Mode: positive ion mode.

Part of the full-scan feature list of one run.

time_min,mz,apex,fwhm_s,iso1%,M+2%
13.66,477.319,4.5e1,18,-,-
13.66,601.423,4.4e1,9,-,-
13.66,707.478,4.3e1,7,-,-
13.66,703.457,3.7e1,5,-,-
13.67,614.421,7.8e1,6,-,-
13.67,870.555,6.6e1,20,-,-
13.67,662.440,5.5e1,3,-,-
13.67,663.445,5.4e1,5,-,-
13.67,623.269,5.0e1,3,-,-
13.67,398.321,3.7e1,7,-,-
13.68,689.294,1.1e2,18,-,-
13.68,641.440,8.0e1,17,-,-
13.68,816.416,4.6e1,6,77,-
13.69,795.348,8.6e1,10,-,-
13.69,724.461,7.9e1,9,-,-
13.69,798.481,4.4e1,4,-,-
13.69,753.511,3.8e1,6,-,-
13.70,693.428,1.4e2,3,-,-
13.70,743.468,4.9e1,3,-,-
13.70,750.349,4.5e1,18,-,-
13.70,662.449,4.4e1,7,-,-
13.70,446.214,3.8e1,6,-,-
13.70,491.291,3.6e1,4,-,-
13.71,721.381,7.1e1,4,-,-
13.71,732.385,5.5e1,11,-,-
13.72,671.282,1.3e2,8,-,-
13.72,281.067,7.8e1,10,-,-
13.72,690.305,5.1e1,3,-,-
13.72,789.332,3.4e1,4,-,-
13.72,738.488,6.5e1,8,-,-
13.72,623.292,5.7e1,5,-,-
13.72,751.341,5.0e1,11,-,-
13.72,654.280,4.7e1,5,-,-
13.72,721.870,4.3e1,9,-,-
13.72,688.275,4.1e1,8,-,-
13.72,642.450,3.7e1,8,-,-
13.73,653.268,3.5e1,4,-,-
13.74,606.253,5.9e1,8,-,-
13.74,649.376,5.6e1,5,-,-
13.74,140.995,5.4e1,4,-,-
13.74,686.282,4.0e1,7,-,-
13.74,622.276,3.7e1,15,-,-
13.75,243.883,9.3e1,33,-,-
13.75,621.270,5.2e1,4,-,-
13.76,705.287,6.9e1,14,54,-
13.76,703.285,6.9e1,8,-,-
13.76,717.416,6.3e1,8,-,-
13.76,722.376,5.5e1,5,-,-
13.76,788.351,4.7e1,5,-,-
13.76,142.988,3.5e1,4,-,-
13.77,433.286,5.7e1,4,-,-
13.77,750.334,4.2e1,11,-,-
13.78,675.417,9.9e1,8,-,-
13.78,687.283,7.8e1,9,-,-
13.78,694.426,6.8e1,11,-,-
13.78,487.309,4.9e1,5,-,-
13.78,739.489,4.2e1,6,-,-
13.78,796.358,4.0e1,2,-,-
13.78,797.359,5.3e1,5,-,-
13.79,376.663,4.7e1,4,-,-
13.79,533.369,4.1e1,5,-,-
13.80,653.281,4.5e1,13,-,-
13.80,428.333,4.4e1,4,-,-
13.81,389.265,6.1e1,20,-,-
13.81,621.279,5.7e1,4,-,-
13.81,245.879,4.3e1,11,-,-
13.81,623.435,3.8e1,4,-,-
13.82,597.407,7.3e1,5,-,-
13.82,857.501,5.7e1,4,-,-
13.82,280.262,4.8e1,16,-,-
13.82,623.424,4.3e1,6,-,-
13.82,595.252,3.9e1,6,-,-
13.82,446.207,3.6e1,6,-,-
13.83,635.421,5.8e1,10,-,-
13.83,186.980,5.1e1,9,-,-
13.83,712.460,4.8e1,5,-,-
13.83,223.987,3.9e1,23,-,-
13.83,571.472,1.3e2,10,-,-
13.83,687.296,7.4e1,5,-,-
13.83,658.302,7.2e1,6,-,-
13.83,456.365,4.4e1,17,40,-
13.84,761.489,6.2e1,4,-,-
13.84,382.249,4.1e1,5,-,-
13.85,497.305,7.3e1,7,-,-
13.85,558.389,5.9e1,6,-,-
13.85,435.288,3.9e1,4,-,-
13.86,665.407,5.8e1,13,54,-
13.86,598.407,5.6e1,7,-,-
13.86,399.258,5.5e1,12,-,-
13.86,694.416,4.5e1,3,-,-
13.87,317.212,6.2e1,5,-,-
13.87,703.295,5.0e1,2,-,-
13.88,631.407,7.5e1,5,-,-
13.88,732.561,3.4e1,7,-,-
13.89,760.445,5.9e1,6,-,-
13.89,755.480,5.1e1,7,-,-
13.89,647.412,3.9e1,18,-,-
13.89,623.392,4.2e1,4,-,-
13.89,619.435,3.6e1,4,-,-
13.89,514.245,3.6e1,5,-,-
13.90,140.994,6.3e1,9,-,-
13.90,489.353,5.7e1,10,-,-
13.90,710.458,5.3e1,3,-,-
13.90,721.287,3.9e1,3,-,-
13.90,753.284,3.9e1,14,-,-
13.91,705.297,5.4e1,7,-,-
13.91,719.297,3.7e1,3,-,-
13.92,738.498,7.4e1,5,-,-
13.93,716.416,7.1e1,4,-,-
13.93,687.286,6.9e1,6,-,-
13.93,789.513,4.8e1,4,-,-
13.93,650.421,4.5e1,9,-,-
13.93,781.552,4.0e1,5,-,-
13.93,658.480,3.4e1,6,-,-
13.94,557.385,1.2e2,16,-,-
13.94,744.471,6.7e1,3,-,-
13.94,707.469,4.6e1,3,50,-
13.94,694.426,4.2e1,5,-,-
13.94,670.297,1.0e2,16,-,-
13.94,703.292,8.6e1,11,-,-
13.94,657.464,4.3e1,8,-,-
13.94,397.182,4.3e1,11,-,-
13.94,654.272,3.8e1,7,-,-
13.95,514.356,6.4e1,7,-,-
13.95,497.306,5.3e1,5,-,-
13.95,651.425,4.6e1,5,-,-
13.95,392.274,4.4e1,5,-,-
13.95,376.162,3.8e1,10,-,-
13.95,720.467,3.6e1,5,-,-
13.95,674.288,3.4e1,10,-,-
13.96,687.296,8.0e1,10,-,-
13.96,575.397,7.8e1,18,-,-
13.96,669.279,5.0e1,14,-,-
13.96,786.438,3.8e1,5,-,-
13.97,754.481,9.0e1,12,-,-
13.97,621.280,6.6e1,5,-,-
13.97,397.175,4.9e1,4,-,-
13.97,641.446,3.7e1,3,-,-
13.97,613.482,3.4e1,4,-,-
13.98,1007.546,6.3e1,7,-,-
13.98,789.505,5.0e1,3,-,-
13.98,737.327,4.9e1,5,-,-
13.98,871.556,3.6e1,6,-,-
13.98,851.407,3.5e1,5,-,-
13.99,875.505,1.0e2,7,-,-
13.99,583.422,9.0e1,4,-,-
13.99,738.488,7.7e1,3,-,-
13.99,673.433,5.9e1,10,-,-
13.99,514.363,5.6e1,5,-,-
13.99,638.281,4.4e1,3,-,-
13.99,795.374,4.1e1,6,-,-
13.99,307.223,3.9e1,7,-,-
13.99,889.417,3.6e1,3,-,-
13.99,490.359,3.5e1,20,-,-
14.00,760.457,9.9e1,5,-,-
14.00,631.401,7.4e1,9,-,-
14.00,716.403,7.2e1,7,-,-
14.00,753.498,6.5e1,20,-,-
14.00,621.269,6.1e1,12,-,-
14.00,663.413,5.0e1,9,-,-
14.00,602.431,4.3e1,6,-,-
14.00,462.333,4.3e1,5,-,-
14.00,691.427,3.5e1,4,-,-
14.00,833.438,1.2e2,4,-,-
14.00,859.510,5.0e1,4,-,-
14.00,622.280,4.3e1,4,-,-
14.00,711.441,3.5e1,4,-,-
14.01,575.389,7.5e1,4,-,-
14.01,1002.600,6.8e1,5,-,-
14.01,558.388,4.8e1,5,-,-
14.01,755.471,4.8e1,6,-,-
14.01,707.454,4.7e1,2,64,-
14.01,399.305,4.0e1,5,-,-
14.01,724.469,3.9e1,11,-,-
14.01,725.467,3.8e1,4,-,-
14.02,335.151,8.3e1,16,-,-
14.02,280.241,5.9e1,9,-,-
14.02,623.286,5.9e1,4,45,-
14.02,870.555,4.8e1,8,-,-
14.02,647.394,4.3e1,5,-,-
14.02,807.464,4.2e1,4,-,-
14.02,392.268,3.9e1,6,-,-
14.03,673.288,6.4e1,7,-,-
14.03,673.425,6.3e1,4,-,-
14.03,992.564,5.4e1,8,-,-
14.03,791.412,4.9e1,3,-,-
14.03,745.481,4.3e1,6,-,-
14.03,426.199,3.5e1,11,-,-
14.04,824.551,6.0e1,6,-,-
14.04,717.418,4.8e1,5,-,-
14.04,763.490,3.9e1,8,-,-
14.04,515.366,3.8e1,2,-,-
14.04,859.527,3.5e1,7,-,-
14.04,674.437,3.5e1,2,-,-
14.05,751.357,5.4e1,4,-,-
14.05,789.492,5.3e1,3,-,-
14.05,595.475,4.8e1,19,-,-
14.05,638.268,4.2e1,3,-,-
14.05,752.500,9.9e1,30,-,-
14.05,672.288,8.0e1,17,-,-
